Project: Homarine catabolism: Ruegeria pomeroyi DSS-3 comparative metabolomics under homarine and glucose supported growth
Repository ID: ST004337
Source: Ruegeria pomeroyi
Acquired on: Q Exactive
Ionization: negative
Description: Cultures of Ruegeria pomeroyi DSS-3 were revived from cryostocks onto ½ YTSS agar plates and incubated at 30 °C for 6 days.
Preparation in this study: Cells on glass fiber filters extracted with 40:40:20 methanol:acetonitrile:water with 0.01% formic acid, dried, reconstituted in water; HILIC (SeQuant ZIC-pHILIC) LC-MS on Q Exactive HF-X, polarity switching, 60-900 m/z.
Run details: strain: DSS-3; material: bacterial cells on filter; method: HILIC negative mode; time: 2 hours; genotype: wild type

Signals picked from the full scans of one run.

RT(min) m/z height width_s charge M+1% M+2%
17.43 61.0358 8.2e4 16 - - -
17.45 225.0038 4.1e4 8 - - -
17.45 126.0298 4.0e4 15 - - -
17.46 151.0504 4.6e4 92 - - -
17.48 68.0130 4.1e5 59 - - -
17.48 136.0506 3.5e5 38 - - -
17.48 76.9868 8.4e4 9 - - -
17.48 179.0568 4.7e4 15 - - -
17.48 161.0824 4.6e4 14 - - -
17.48 210.0781 4.6e4 20 - - -
17.48 205.0726 4.6e4 21 - - -
17.48 135.0665 4.0e4 19 - - -
17.48 203.0933 3.8e4 12 - - -
17.48 115.0139 3.7e4 16 - - -
17.51 61.0166 1.7e5 8 - - -
17.53 100.9844 1.8e5 469 - - -
17.54 146.0451 5.3e4 28 - - -
17.54 228.0696 4.5e4 10 - - -
17.54 276.9317 3.6e4 16 - - -
17.54 165.0185 3.5e4 17 - - -
17.56 122.0349 2.2e5 20 - - -
17.56 100.0028 4.5e4 31 - - -
17.56 228.0888 3.7e4 23 - - -
17.58 155.0583 5.0e4 72 - - -
17.58 226.8731 3.6e4 23 - - -
17.59 110.0236 4.9e4 21 - - -
17.59 158.0463 4.3e4 8 - - -
17.62 61.0169 1.8e5 5 - - -
17.62 191.0933 5.0e4 34 - - -
17.62 146.0544 4.8e4 23 - - -
17.62 77.9684 3.8e4 40 - - -
17.62 184.0622 3.8e4 30 - - -
17.62 98.9656 3.6e4 7 - - -
17.66 164.0820 4.3e4 55 - - -
17.66 188.0571 3.6e4 9 - - -
17.67 95.9790 3.4e5 45 - - -
17.67 160.0620 4.6e4 12 - - -
17.69 226.8711 4.0e4 30 - - -
17.69 100.9449 4.0e4 72 - - -
17.70 61.0007 2.5e5 55 - - -
